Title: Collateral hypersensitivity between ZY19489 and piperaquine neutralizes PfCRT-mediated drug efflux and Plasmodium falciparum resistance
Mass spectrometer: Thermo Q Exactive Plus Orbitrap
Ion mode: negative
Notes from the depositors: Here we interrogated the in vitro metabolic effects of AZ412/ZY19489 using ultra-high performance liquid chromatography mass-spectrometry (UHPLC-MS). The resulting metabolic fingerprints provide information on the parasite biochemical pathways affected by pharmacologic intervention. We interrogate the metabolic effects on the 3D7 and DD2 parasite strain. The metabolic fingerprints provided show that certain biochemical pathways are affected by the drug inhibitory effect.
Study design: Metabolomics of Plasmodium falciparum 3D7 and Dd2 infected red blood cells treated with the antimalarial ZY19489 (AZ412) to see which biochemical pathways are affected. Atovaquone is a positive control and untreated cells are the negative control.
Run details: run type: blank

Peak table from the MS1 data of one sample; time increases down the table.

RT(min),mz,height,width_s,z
20.64,410.341,6.8e4,4,-
20.64,532.390,6.8e4,5,-
20.64,349.228,6.7e4,3,-
20.64,323.243,6.3e4,9,-
20.64,460.249,6.0e4,4,-
20.64,350.319,5.8e4,4,-
20.64,547.360,5.3e4,2,-
20.64,374.276,5.2e4,3,-
20.65,271.229,4.8e5,9,1
20.65,455.270,1.3e5,24,-
20.65,299.224,1.3e5,6,-
20.65,454.331,1.1e5,12,-
20.65,344.225,1.0e5,5,-
20.65,332.261,8.8e4,5,-
20.65,363.303,7.7e4,7,-
20.65,508.377,6.0e4,20,-
20.65,321.220,5.2e4,4,-
20.65,255.198,5.1e4,2,-
20.65,347.272,5.1e4,6,-
20.66,498.429,3.2e5,21,1
20.66,452.304,1.2e5,6,-
20.66,428.259,1.2e5,5,-
20.66,428.322,9.7e4,37,-
20.66,261.198,8.6e4,5,-
20.66,464.351,6.5e4,8,-
20.66,554.419,6.2e4,15,-
20.66,311.235,5.2e4,2,-
20.67,411.361,1.9e5,6,1
20.67,440.315,1.7e5,6,-
20.67,447.337,6.4e4,9,-
20.67,452.359,6.4e4,5,-
20.67,285.219,5.1e4,5,-
20.68,309.175,4.0e5,5,-
20.68,415.356,3.3e5,6,1
20.68,316.251,1.1e5,7,-
20.68,431.306,1.0e5,8,-
20.68,391.262,6.8e4,28,-
20.68,476.292,6.5e4,4,-
20.68,450.336,5.4e4,15,-
20.69,414.335,5.4e5,6,1
20.69,256.193,2.7e5,6,-
20.69,390.291,1.8e5,6,-
20.69,447.363,1.7e5,5,-
20.69,403.239,1.5e5,11,-
20.69,393.314,1.5e5,9,-
20.69,400.320,6.9e4,6,-
20.69,388.287,6.5e4,4,-
20.69,392.288,5.6e4,2,-
20.70,252.161,2.8e5,6,-
20.70,354.314,1.5e5,6,-
20.70,329.282,8.8e4,8,-
20.70,476.387,5.8e4,5,-
20.71,449.304,5.4e5,6,1
20.71,457.403,4.6e5,8,1
20.71,328.251,4.5e5,6,1
20.71,348.256,3.7e5,8,1
20.71,531.457,1.8e5,9,1
20.71,554.529,1.5e5,6,1
20.71,485.281,1.4e5,5,-
20.71,402.307,9.8e4,13,-
20.71,413.268,9.2e4,15,-
20.71,489.335,9.2e4,69,-
20.71,582.524,9.0e4,51,-
20.71,509.434,6.5e4,22,-
20.71,552.404,5.4e4,11,-
20.72,391.275,5.4e5,6,1
20.72,464.303,3.7e5,6,1
20.72,322.240,2.6e5,13,-
20.72,363.267,1.9e5,11,-
20.72,450.288,1.5e5,20,-
20.72,309.256,8.9e4,5,-
20.72,388.228,8.4e4,5,-
20.72,417.335,6.9e4,10,-
20.72,418.293,6.1e4,4,-
20.72,459.325,5.9e4,9,-
20.72,407.209,5.3e4,3,-
20.73,279.165,5.7e5,5,1
20.73,430.282,2.4e5,7,1
20.73,484.349,1.5e5,16,-
20.73,493.366,1.3e5,13,-
20.73,297.245,1.1e5,6,-
20.73,433.358,9.1e4,6,-
20.73,499.341,6.8e4,25,-
20.73,426.324,6.0e4,4,-
20.73,377.327,5.8e4,8,-
20.74,362.248,1.3e5,5,-
20.74,390.249,8.7e4,5,-
20.74,272.224,7.0e4,6,-
20.74,496.414,6.4e4,17,-
20.75,390.339,1.2e5,5,-
20.75,306.245,5.5e4,6,-
20.75,372.233,5.3e4,4,-
20.75,374.248,5.1e4,4,-
20.76,334.288,1.5e5,7,-
20.76,473.325,6.6e4,8,-
20.76,412.320,6.2e4,6,-
20.77,373.272,4.1e5,6,1
20.77,526.461,4.0e5,10,-
20.77,264.198,3.0e5,10,1
20.77,325.287,2.8e5,5,1
20.77,461.317,1.3e5,26,-
20.77,331.242,1.2e5,12,-
20.77,375.250,1.1e5,6,-
20.77,480.455,9.1e4,13,-
20.77,307.240,8.0e4,9,-
20.77,317.213,7.4e4,5,-
20.77,451.392,6.4e4,5,-
20.77,384.289,6.3e4,4,-
20.77,473.361,6.0e4,56,-
20.78,414.288,1.6e5,19,-
20.78,663.582,9.9e4,5,-
20.78,425.377,7.2e4,10,-
20.78,277.145,5.5e4,6,-
20.78,477.371,5.3e4,5,-
20.79,547.359,2.2e5,8,1
20.79,390.267,1.2e5,13,-
20.79,410.366,6.1e4,9,-
20.79,279.197,5.8e4,3,-
20.79,399.311,5.8e4,7,-
20.80,443.313,5.7e5,9,-
20.80,357.241,3.5e5,6,1
20.80,379.262,2.0e5,6,1
20.80,527.464,1.3e5,10,-
20.80,420.296,1.2e5,9,-
20.80,546.363,1.1e5,7,-
20.80,338.286,9.2e4,8,-
20.80,361.272,7.8e4,10,-
20.80,381.314,7.6e4,12,-
20.80,485.398,7.1e4,20,-
20.80,434.293,6.4e4,6,-
20.80,486.365,5.3e4,6,-
20.80,564.440,5.3e4,9,-
20.80,484.450,5.1e4,3,-
20.81,442.316,2.7e5,8,-
20.81,482.314,6.0e4,5,-
20.81,360.277,5.9e4,4,-
20.81,395.265,5.1e4,4,-
20.82,439.283,1.5e5,7,-
20.82,372.256,7.7e4,4,-
20.82,459.232,6.0e4,2,-
20.83,383.293,4.0e5,26,1
20.83,398.309,3.2e5,9,-
20.83,353.202,2.6e5,5,-
20.83,309.220,2.0e5,5,-
20.83,382.298,1.4e5,8,-
20.83,466.338,1.2e5,8,-
20.83,444.316,1.2e5,8,-
20.83,675.583,9.9e4,6,-
20.83,386.254,6.3e4,3,-
20.83,460.291,5.8e4,3,-
20.84,439.319,5.1e5,14,1
20.84,421.382,3.3e5,15,1
20.84,403.298,2.7e5,10,-
20.84,451.356,2.5e5,8,1
20.84,466.367,2.3e5,6,1
20.84,433.276,2.1e5,9,-
20.84,454.356,2.0e5,14,-
20.84,293.188,1.8e5,5,-
20.84,773.537,1.7e5,65,1
20.84,379.298,1.7e5,17,1
20.84,473.397,1.7e5,16,1
20.84,387.250,1.5e5,5,1
20.84,469.403,1.5e5,12,1
20.84,400.327,1.4e5,20,-
20.84,542.455,1.4e5,63,-
20.84,487.358,1.0e5,9,-
20.84,428.351,8.1e4,19,-
20.84,464.351,6.6e4,15,-
20.84,285.256,6.2e4,8,-
20.84,406.345,6.1e4,3,-
20.84,401.259,5.8e4,6,-
20.84,487.320,5.3e4,60,-
20.84,452.340,5.2e4,25,-
20.84,410.304,5.2e4,3,-
20.85,373.264,3.5e5,11,1
20.85,451.429,1.3e5,25,-
20.85,540.476,5.9e4,10,-
20.86,413.376,4.8e5,9,1
20.86,430.330,2.4e5,10,1
20.86,447.309,1.6e5,11,-
20.86,459.301,1.5e5,17,-
20.86,658.593,1.2e5,6,1
20.86,435.325,1.0e5,67,-
20.86,510.418,9.7e4,6,-
20.86,479.351,9.0e4,79,-
20.86,401.282,7.7e4,62,-
20.86,263.166,7.2e4,4,-
20.86,415.275,7.0e4,5,-
20.86,568.508,6.1e4,9,-
20.86,471.301,5.2e4,3,-
20.87,483.346,5.5e5,16,-
20.87,376.323,3.7e5,6,1
20.87,464.303,3.2e5,11,1
20.87,485.280,3.0e5,5,1
20.87,380.282,2.0e5,15,-
20.87,440.259,1.8e5,5,1
20.87,554.528,1.7e5,6,1
20.87,863.569,1.6e5,72,-
20.87,475.394,9.0e4,10,-
20.87,498.393,8.5e4,23,-
20.87,404.301,7.9e4,10,-
20.87,486.393,6.8e4,9,-
20.87,290.225,6.3e4,3,-
20.87,374.235,5.9e4,5,-
20.87,281.196,5.1e4,10,-
20.88,258.208,5.2e5,5,1
20.88,413.340,4.1e5,7,1
20.88,455.351,3.6e5,13,1
20.88,319.229,1.2e5,8,-
20.88,251.250,1.1e5,5,-
20.88,364.234,1.0e5,5,-
20.88,431.306,8.5e4,13,-
20.88,363.244,7.0e4,3,-
20.88,375.280,6.8e4,5,-
20.88,508.414,6.7e4,6,-
20.88,709.588,6.5e4,3,-
20.88,363.238,5.6e4,4,-
20.88,320.261,5.3e4,3,-
20.88,474.348,5.2e4,5,-
20.89,407.270,5.8e5,5,-
20.89,475.263,5.3e5,5,1
20.89,476.321,5.2e5,5,-
20.89,432.314,2.6e5,5,-
20.89,467.281,1.7e5,5,-
20.89,409.267,1.7e5,5,-
20.89,419.272,8.2e4,5,-
20.89,505.310,8.1e4,3,-
20.89,428.259,7.4e4,5,-
20.89,373.308,7.3e4,5,-
20.89,418.276,6.8e4,3,-
20.89,504.313,6.5e4,3,-
20.89,448.308,6.1e4,4,-
20.89,548.320,5.3e4,2,-
20.90,269.261,6.3e4,3,-
20.90,524.445,6.3e4,7,-
20.90,391.334,6.2e4,5,-
20.90,531.346,6.0e4,30,-
20.90,394.334,5.5e4,6,-
20.91,431.342,3.1e5,6,1
20.91,481.330,3.1e5,14,1
20.91,392.246,2.8e5,6,1
20.91,528.476,1.1e5,21,-
20.91,312.256,9.1e4,5,-
20.91,337.252,5.8e4,12,-
20.91,279.197,5.4e4,3,-
20.91,335.212,5.3e4,5,-
20.91,512.445,3.6e5,13,-
20.91,468.354,1.9e5,22,-
20.91,283.229,1.5e5,9,-
20.91,418.371,1.4e5,6,1
20.91,444.346,1.4e5,6,-
20.91,397.228,1.3e5,5,-
20.91,360.220,1.2e5,10,-
20.91,551.411,1.2e5,9,-
20.91,457.286,1.2e5,22,-
20.91,561.448,9.3e4,9,-
20.91,345.249,6.4e4,14,-
20.91,534.393,5.3e4,7,-
20.92,407.329,4.5e5,17,1
20.92,269.213,3.3e5,5,1
20.92,510.429,1.2e5,8,-
20.92,255.197,1.2e5,5,-
20.92,421.228,1.2e5,5,-
20.92,537.427,9.6e4,11,-
20.92,306.245,7.6e4,6,-
20.93,517.441,4.7e5,9,1
20.93,404.270,2.9e5,6,-
20.93,469.330,2.6e5,19,1
20.93,447.337,2.6e5,7,1
20.93,414.299,2.5e5,5,-
20.93,445.309,2.2e5,6,1
20.93,443.306,1.7e5,10,-
20.93,467.387,1.5e5,9,-
20.93,536.409,1.2e5,30,-
20.93,474.264,1.1e5,6,-
20.93,339.303,9.9e4,8,-
20.93,406.267,9.2e4,5,-
20.93,610.591,7.8e4,13,-
20.93,360.256,7.4e4,10,-
20.93,441.291,6.7e4,25,-
20.93,519.346,6.2e4,68,-
20.93,503.351,6.1e4,46,-
20.94,788.548,2.8e5,87,-
20.94,516.445,1.2e5,9,-
20.94,456.346,1.2e5,7,-
20.94,438.336,6.8e4,8,-
20.94,465.408,6.1e4,3,-
20.94,653.525,5.6e4,2,-
20.95,389.253,3.7e5,5,1
20.95,346.242,3.3e5,5,1
20.95,433.358,1.1e5,8,-
20.95,380.213,8.4e4,4,-
20.95,413.276,5.9e4,4,-
20.96,414.316,3.4e5,6,-
20.96,424.345,2.1e5,6,1
20.96,416.314,1.3e5,8,-
20.96,835.537,1.2e5,55,-
20.96,276.198,1.1e5,5,-
20.96,366.228,9.7e4,5,-
20.96,378.339,9.3e4,6,-
20.96,864.572,8.1e4,66,-
20.96,458.350,5.9e4,7,-
20.97,263.214,1.7e5,6,-
20.97,789.551,1.4e5,73,-
20.97,457.358,1.2e5,7,1
20.97,314.271,8.6e4,8,-
20.97,336.220,8.3e4,6,-
20.97,310.240,7.6e4,7,-
20.97,441.255,7.3e4,3,-
20.97,493.403,5.6e4,23,-
20.98,275.166,3.2e5,5,1
20.98,342.266,2.7e5,8,1
20.98,482.362,2.5e5,8,1
20.98,267.234,1.4e5,9,-
20.98,297.219,5.2e4,21,-
20.99,357.277,4.4e5,7,1
20.99,324.256,1.8e5,7,1
20.99,365.248,1.6e5,7,-
20.99,458.317,1.3e5,10,-
20.99,405.291,1.3e5,7,-
20.99,362.272,1.2e5,7,-
20.99,403.335,1.2e5,6,-
20.99,364.287,9.1e4,12,-
20.99,375.276,9.1e4,7,-
20.99,410.366,8.6e4,5,-
20.99,367.245,7.7e4,11,-
20.99,444.310,6.6e4,9,-
20.99,496.414,6.3e4,12,-
20.99,330.209,6.3e4,9,-
20.99,347.235,5.7e4,5,-
20.99,420.296,5.1e4,4,-
21.00,250.146,3.5e5,5,1
21.00,305.213,1.6e5,10,-
21.00,455.270,6.2e4,6,-
21.01,377.282,1.3e5,15,-
21.01,430.282,8.2e4,9,-
21.01,308.224,5.4e4,5,-
21.02,285.244,9.4e4,7,-
21.02,391.257,8.9e4,5,-
21.02,417.291,8.6e4,8,-
21.02,550.461,7.6e4,9,-
21.02,278.177,5.8e4,22,-
21.03,336.256,3.4e5,6,1
21.03,323.191,2.1e5,5,-
21.03,492.408,1.9e5,15,-
21.03,272.167,8.9e4,5,-
21.03,836.546,6.5e4,65,-
21.03,375.267,5.8e4,6,-
21.03,364.251,5.3e4,6,-
21.04,429.371,2.7e5,6,1
21.04,271.229,1.7e5,6,-
21.04,313.240,1.6e5,6,-
21.04,459.338,1.4e5,6,1
21.04,369.314,1.2e5,8,-
21.04,613.519,1.0e5,4,-
21.04,492.383,9.2e4,9,-
21.04,429.291,6.7e4,6,-
21.04,330.222,6.7e4,6,-
21.04,486.356,5.6e4,11,-
21.05,376.264,2.3e5,6,1
21.05,262.182,2.2e5,6,-
21.05,333.209,1.3e5,6,-
21.05,517.367,8.5e4,14,-
21.05,624.535,7.2e4,4,-
21.05,409.273,5.2e4,7,-
21.05,440.315,5.1e4,5,-
21.05,436.320,5.1e4,19,-
21.06,388.269,2.8e5,5,1
21.06,379.229,2.5e5,5,-
21.06,365.243,2.4e5,5,-
21.06,344.261,2.2e5,5,1
21.06,567.487,1.4e5,4,-
21.06,319.217,1.2e5,6,-
21.06,578.492,9.6e4,18,-
21.06,391.335,8.0e4,9,-
21.06,552.476,7.1e4,12,-
21.06,284.238,6.9e4,6,-
21.06,459.232,6.8e4,4,-
21.06,442.367,6.4e4,20,-
21.06,615.516,5.9e4,3,-
21.07,389.266,5.8e5,5,-
21.07,475.333,1.4e5,6,-
21.07,513.448,1.2e5,11,-
21.07,417.299,1.1e5,8,-
21.07,295.229,1.0e5,18,-
21.07,510.393,7.8e4,45,-
21.07,385.228,5.3e4,4,-
21.08,499.377,2.5e5,6,1
21.08,493.411,6.1e4,11,-
21.09,297.256,9.3e4,5,-
21.09,374.235,7.6e4,8,-
21.09,295.204,5.4e4,5,-
21.09,455.329,5.2e4,6,-
21.10,269.213,4.2e5,5,1
21.10,461.325,8.9e4,9,-
21.10,412.292,6.8e4,9,-
21.10,421.286,6.0e4,4,-
21.10,299.214,6.0e4,4,-
21.11,343.298,4.4e5,6,1
21.11,461.379,1.3e5,8,-
